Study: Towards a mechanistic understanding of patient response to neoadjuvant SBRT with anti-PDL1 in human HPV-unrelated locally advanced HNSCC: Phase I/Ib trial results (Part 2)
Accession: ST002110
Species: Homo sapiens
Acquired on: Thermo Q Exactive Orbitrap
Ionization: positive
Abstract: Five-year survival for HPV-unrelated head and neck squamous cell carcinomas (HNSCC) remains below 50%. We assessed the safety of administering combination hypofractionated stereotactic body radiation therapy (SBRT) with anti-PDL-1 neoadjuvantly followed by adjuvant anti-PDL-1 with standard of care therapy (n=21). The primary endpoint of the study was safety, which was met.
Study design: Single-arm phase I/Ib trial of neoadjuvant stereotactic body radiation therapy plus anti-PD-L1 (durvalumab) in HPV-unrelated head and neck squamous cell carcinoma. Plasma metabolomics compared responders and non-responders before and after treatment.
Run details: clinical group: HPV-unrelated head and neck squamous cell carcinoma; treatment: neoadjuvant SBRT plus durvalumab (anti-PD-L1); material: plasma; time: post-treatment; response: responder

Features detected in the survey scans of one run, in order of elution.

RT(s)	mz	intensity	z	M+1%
118	689.558	1.1e5	-	-
118	514.358	1.1e5	-	-
118	470.332	9.2e4	-	-
118	475.146	7.7e4	-	-
118	936.541	7.6e4	-	-
118	768.588	7.0e4	-	-
118	745.556	3.2e4	-	-
118	106.957	2.6e4	-	-
118	101.096	1.8e4	-	-
118	275.185	2.7e5	-	-
118	257.174	2.5e5	-	-
118	275.148	2.4e5	-	-
118	129.091	2.1e5	-	-
118	292.175	9.6e4	-	-
118	297.130	8.3e4	-	-
118	426.305	7.6e4	-	-
118	223.096	6.4e4	-	-
118	214.180	5.0e4	-	-
118	297.167	4.9e4	-	-
118	345.190	3.4e4	-	-
118	113.517	3.3e4	-	-
118	449.308	2.6e4	-	-
118	136.112	1.8e4	-	-
118	405.282	1.7e4	-	-
118	270.315	1.5e4	-	-
118	343.295	2.4e5	-	-
118	181.086	5.2e4	-	-
118	240.231	2.9e4	-	-
118	171.100	2.2e4	-	-
119	372.310	5.7e4	-	-
119	422.325	3.9e4	-	-
119	227.164	3.4e4	-	-
119	583.254	3.1e4	-	-
119	131.956	1.3e4	-	-
119	193.122	6.3e4	-	-
119	423.288	3.2e4	-	-
119	129.054	2.7e4	-	-
119	209.153	2.6e4	-	-
119	83.085	2.0e4	-	-
119	137.096	1.8e4	-	-
119	98.096	1.5e4	-	-
119	69.069	1.4e4	-	-
120	304.299	3.2e5	1	25
120	480.344	2.6e5	1	25
120	295.226	2.4e5	1	20
120	156.138	2.4e5	-	-
120	812.613	1.1e5	-	-
120	258.279	1.0e5	-	-
120	398.326	8.8e4	-	-
120	494.295	5.5e4	-	-
120	499.250	4.7e4	-	-
120	794.604	4.7e4	-	-
120	616.426	4.7e4	-	-
120	343.787	4.6e4	-	-
120	352.290	3.8e4	-	-
120	660.452	3.7e4	-	-
120	769.591	3.2e4	1	44
120	277.128	3.0e4	-	-
120	706.587	3.0e4	-	-
120	725.556	2.8e4	1	46
120	217.122	2.5e4	-	-
120	144.138	2.2e4	-	-
120	294.227	1.9e4	-	-
120	724.526	1.8e4	-	-
120	249.148	1.7e4	-	-
120	195.138	1.6e4	-	-
120	744.587	1.6e4	-	-
120	327.216	1.5e4	-	-
120	382.271	1.5e4	-	-
120	99.080	1.1e4	-	-
120	331.247	3.8e5	1	20
120	348.274	4.3e4	-	-
120	104.107	3.5e4	-	-
120	528.374	2.7e4	-	-
120	83.043	1.6e4	-	-
120	282.278	1.3e4	-	-
120	797.588	1.2e4	-	-
121	424.341	1.9e5	1	33
121	353.229	1.0e5	1	20
121	403.232	7.4e4	-	-
121	420.259	4.7e4	-	-
121	256.299	4.2e4	-	-
121	277.216	2.3e4	-	-
121	270.206	2.1e4	-	-
121	746.603	8.8e3	-	-
121	469.240	3.6e5	1	23
121	492.316	9.7e4	-	-
121	272.258	5.3e4	-	-
121	548.370	2.4e4	-	-
121	163.112	2.2e4	-	-
121	484.347	2.1e4	-	-
121	298.347	2.0e4	-	-
121	429.248	1.2e5	1	30
121	136.022	2.4e4	-	-
122	622.342	1.2e5	1	24
122	627.298	7.4e4	-	-
122	587.305	3.5e4	-	-
122	440.321	1.5e4	-	-
122	790.621	6.9e3	-	-
122	228.195	2.8e5	1	13
122	250.177	1.8e4	-	-
122	211.169	1.4e4	-	-
122	83.123	6.5e3	-	-
122	575.305	3.2e5	1	28
122	597.287	2.6e5	1	30
122	400.341	1.0e5	1	25
122	463.232	4.3e4	-	-
122	526.264	3.8e4	1	33
122	233.110	1.8e4	-	-
122	557.294	1.5e4	-	-
123	167.085	2.5e5	-	-
123	332.331	7.2e4	1	18
123	378.240	9.8e3	-	-
123	450.321	8.7e3	-	-
123	745.590	5.4e3	-	-
123	807.632	5.2e3	-	-
123	426.357	1.1e5	1	30
123	279.093	5.4e4	-	-
123	213.146	2.1e4	-	-
123	511.358	1.1e4	-	-
123	145.127	8.1e3	-	-
124	215.127	1.4e5	-	-
124	283.237	3.0e4	-	-
124	91.504	8.0e3	-	-
124	144.931	7.5e3	-	-
124	144.941	6.9e3	-	-
124	822.635	5.5e3	-	-
124	419.748	5.4e3	-	-
124	774.654	5.4e3	-	-
124	326.378	1.7e4	-	-
124	616.176	5.9e3	-	-
124	650.374	1.0e5	-	-
124	655.329	7.8e4	1	33
124	633.347	2.2e4	-	-
124	764.522	6.5e3	-	-
125	778.422	6.9e4	-	-
125	783.376	4.7e4	-	-
125	145.033	8.9e3	-	-
125	801.681	6.0e3	-	-
125	835.663	5.5e3	-	-
125	818.604	5.5e3	-	-
125	718.595	3.9e3	-	-
125	225.196	3.6e4	-	-
125	194.154	1.6e4	-	-
126	158.154	3.2e5	1	10
126	371.326	4.0e4	-	-
126	284.330	1.9e4	-	-
126	795.573	6.5e3	-	-
126	209.153	1.1e5	1	14
126	846.491	1.1e4	-	-
126	299.182	7.1e3	-	-
127	415.211	2.3e5	1	25
127	432.237	1.3e5	1	24
127	437.193	7.0e4	1	28
127	460.269	3.5e4	-	-
127	453.167	3.4e4	1	32
127	119.085	1.3e4	-	-
127	821.494	1.1e4	-	-
127	848.521	1.0e4	-	-
127	213.196	7.2e3	-	-
127	145.025	6.6e3	-	-
127	766.537	4.0e3	-	-
127	678.405	4.9e4	-	-
127	708.263	7.0e3	-	-
127	148.981	7.0e3	-	-
127	354.284	5.9e3	-	-
127	340.357	5.0e3	-	-
127	751.545	4.1e3	-	-
128	844.490	2.0e4	-	-
128	300.289	1.6e4	-	-
128	297.242	1.2e4	-	-
129	144.934	1.4e4	-	-
129	106.950	5.1e3	-	-
129	256.226	4.1e3	-	-
129	81.045	6.2e4	-	-
129	113.071	5.3e4	-	-
129	184.169	5.1e4	-	-
129	428.372	2.1e4	-	-
129	585.269	2.1e4	-	-
129	281.138	8.6e3	-	-
129	212.201	1.2e5	-	-
130	796.525	6.6e3	-	-
130	423.198	6.2e4	-	-
130	418.243	6.1e4	-	-
130	295.226	1.0e4	-	-
130	360.362	9.1e3	-	-
130	313.237	9.1e3	-	-
130	194.154	5.2e3	-	-
130	102.947	4.5e3	-	-
130	872.520	3.7e3	-	-
131	820.490	2.3e4	-	-
131	144.932	1.5e4	-	-
131	133.960	1.2e4	-	-
131	845.493	1.1e4	-	-
131	144.939	6.9e3	-	-
131	339.344	6.0e3	-	-
131	147.030	5.4e3	-	-
131	112.021	5.0e3	-	-
131	105.042	3.1e5	-	-
131	104.107	1.6e4	-	-
131	822.495	1.4e4	-	-
131	302.232	1.3e4	-	-
131	145.033	1.1e4	-	-
131	824.501	9.4e3	-	-
131	144.923	7.9e3	-	-
131	136.022	7.1e3	-	-
131	145.041	6.5e3	-	-
131	111.522	5.5e3	-	-
131	868.488	5.1e3	-	-
131	145.023	1.4e4	-	-
131	144.837	9.5e3	-	-
132	763.595	4.6e3	-	-
133	131.956	7.9e3	-	-
134	609.287	9.4e4	-	-
134	604.331	6.7e4	-	-
134	281.164	3.9e4	-	-
134	148.987	1.9e4	-	-
134	82.945	1.6e4	-	-
134	144.932	1.2e4	-	-
134	794.566	9.3e3	-	-
135	354.284	4.9e3	-	-
135	429.247	3.5e5	1	21
135	474.305	2.3e5	-	-
135	81.045	1.1e5	-	-
135	113.071	8.7e4	-	-
135	467.204	4.4e4	-	-
135	95.060	3.1e4	-	-
135	430.379	1.4e4	-	-
135	145.030	1.1e4	-	-
135	327.214	9.6e3	-	-
135	835.665	7.4e3	-	-
136	253.227	2.5e4	-	-
136	272.221	1.2e4	-	-
137	121.966	9.7e4	-	-
137	148.981	1.2e4	-	-
137	145.036	8.9e3	-	-
138	124.050	2.6e4	-	-
138	68.050	1.4e4	-	-
138	76.039	9.2e3	-	-
138	90.507	4.2e3	-	-
138	81.045	1.2e5	-	-
138	140.082	1.2e5	-	-
138	113.071	8.1e4	-	-
138	99.055	4.5e4	-	-
138	95.060	4.1e4	-	-
138	97.076	3.2e4	-	-
138	84.057	1.5e4	-	-
138	166.097	1.4e4	-	-
138	125.071	1.2e4	-	-
138	145.127	1.2e4	-	-
138	144.934	1.1e4	-	-
138	848.523	5.6e3	-	-
138	637.318	4.2e5	1	38
138	632.363	1.9e5	1	41
138	90.977	4.3e4	-	-
138	123.964	3.8e4	-	-
138	660.395	3.7e4	-	-
138	104.107	3.0e4	-	-
138	526.292	1.5e4	-	-
138	80.049	1.4e4	-	-
138	79.990	1.1e4	-	-
138	65.019	7.5e3	-	-
138	213.146	4.8e3	-	-
138	768.587	4.7e3	-	-
139	221.870	7.0e3	-	-
139	171.943	3.3e4	-	-
139	173.941	1.7e4	-	-
139	186.009	9.7e3	-	-
140	179.093	5.9e4	-	-
140	122.071	4.8e4	-	-
140	163.098	3.6e4	-	-
140	161.082	3.0e4	-	-
140	136.087	2.6e4	-	-
140	152.081	1.6e4	-	-
140	137.082	1.4e4	-	-
140	175.098	1.1e4	-	-
140	131.956	8.5e3	-	-
140	121.063	6.0e3	-	-
140	75.100	5.3e3	-	-
141	144.935	8.1e3	-	-
141	219.872	6.8e3	-	-
141	846.489	5.0e3	-	-
141	144.941	8.4e3	-	-
141	81.045	7.3e4	-	-
142	837.617	8.0e3	-	-
142	113.071	5.9e4	-	-
143	217.104	9.7e3	-	-
143	332.330	9.0e3	-	-
143	833.649	6.7e3	-	-
143	794.060	6.6e3	-	-
143	631.802	6.2e3	-	-
143	822.502	6.1e3	-	-
143	258.279	5.5e3	-	-
143	804.550	6.8e4	-	-
143	524.274	1.5e4	-	-
143	80.948	1.0e5	-	-
143	502.292	5.1e4	1	28
143	82.945	3.0e4	-	-
143	104.107	1.7e4	-	-
143	478.291	7.8e3	-	-
143	130.159	6.6e3	-	-
143	118.122	4.8e3	-	-
143	177.044	3.5e3	-	-
144	111.522	6.8e3	-	-
144	769.557	5.8e3	-	-
144	158.964	5.5e3	-	-
145	665.350	2.8e5	1	41
145	660.394	1.2e5	1	35
145	352.357	4.6e4	1	28
145	862.509	6.4e3	-	-
145	145.041	5.5e3	-	-
145	497.342	4.7e3	-	-
145	354.284	4.4e3	-	-
145	360.362	2.6e3	-	-
146	327.250	7.2e3	-	-
146	760.637	4.6e3	-	-
146	305.268	3.4e3	-	-
147	488.320	8.7e3	-	-
147	144.837	6.0e3	-	-
147	140.068	3.2e3	-	-
147	140.991	2.7e3	-	-
147	493.276	8.8e3	-	-
147	793.556	4.9e3	-	-
147	216.923	2.3e3	-	-
148	307.274	4.1e4	-	-
148	636.758	4.5e3	-	-
148	750.541	3.5e3	-	-
148	851.437	1.1e4	-	-
148	91.504	3.4e3	-	-
149	104.107	1.4e4	-	-
149	542.323	1.4e4	1	26
149	522.354	4.5e3	-	-
149	106.950	3.8e3	-	-
149	359.239	3.7e3	-	-
149	199.180	3.5e3	-	-
149	112.519	2.7e3	-	-
149	742.571	2.7e3	-	-
149	305.302	2.2e3	-	-
149	125.000	1.9e3	-	-
149	312.325	8.6e3	-	-
149	79.990	7.0e3	-	-
149	281.258	4.6e3	-	-
149	299.257	4.2e3	-	-
149	163.001	3.1e3	-	-
149	226.951	2.1e3	-	-
149	116.143	1.9e3	-	-
149	478.292	5.3e4	1	23
149	121.974	3.9e4	-	-
149	500.274	1.5e4	1	28
149	321.315	9.7e3	-	-
149	525.374	8.4e3	-	-
149	194.117	5.2e3	-	-
149	564.305	5.1e3	-	-
149	797.621	3.7e3	-	-
149	510.354	3.3e3	-	-
149	807.066	3.3e3	-	-
149	256.299	3.2e3	-	-
149	144.925	3.1e3	-	-
149	136.062	2.3e3	-	-
150	132.003	1.6e4	-	-
150	794.565	8.6e3	-	-
150	103.131	5.6e3	-	-
150	122.924	5.3e3	-	-
150	123.941	3.6e3	-	-
150	547.356	3.6e3	-	-
150	145.033	2.9e3	-	-
150	727.567	2.2e3	-	-
150	120.055	1.8e3	-	-
150	104.107	1.6e4	-	-
150	90.507	4.4e3	-	-
151	140.011	4.3e3	-	-
151	790.573	3.8e3	-	-
152	139.915	4.0e3	-	-
152	524.370	3.2e4	-	-
152	637.304	1.8e4	-	-
152	836.614	1.8e4	-	-
152	654.331	1.6e4	-	-
152	546.352	8.5e3	-	-
152	783.068	6.9e3	-	-
152	770.602	5.8e3	-	-
152	132.035	4.9e3	-	-
152	173.078	4.5e3	-	-
152	528.308	4.3e3	-	-
152	753.588	4.2e3	-	-
152	792.550	3.9e3	2	113
152	158.986	3.6e3	-	-
152	133.530	3.3e3	-	-
152	733.614	3.0e3	-	-
152	145.041	3.0e3	-	-
152	140.904	2.9e3	-	-
152	680.479	2.7e3	-	-
152	717.589	2.6e3	-	-
152	824.554	2.5e3	-	-
152	112.896	2.3e3	-	-
152	142.123	2.3e3	-	-
153	863.511	3.6e3	-	-
153	856.581	3.6e3	-	-
153	112.519	3.0e3	-	-
153	133.032	1.5e3	-	-
154	131.533	4.6e4	-	-
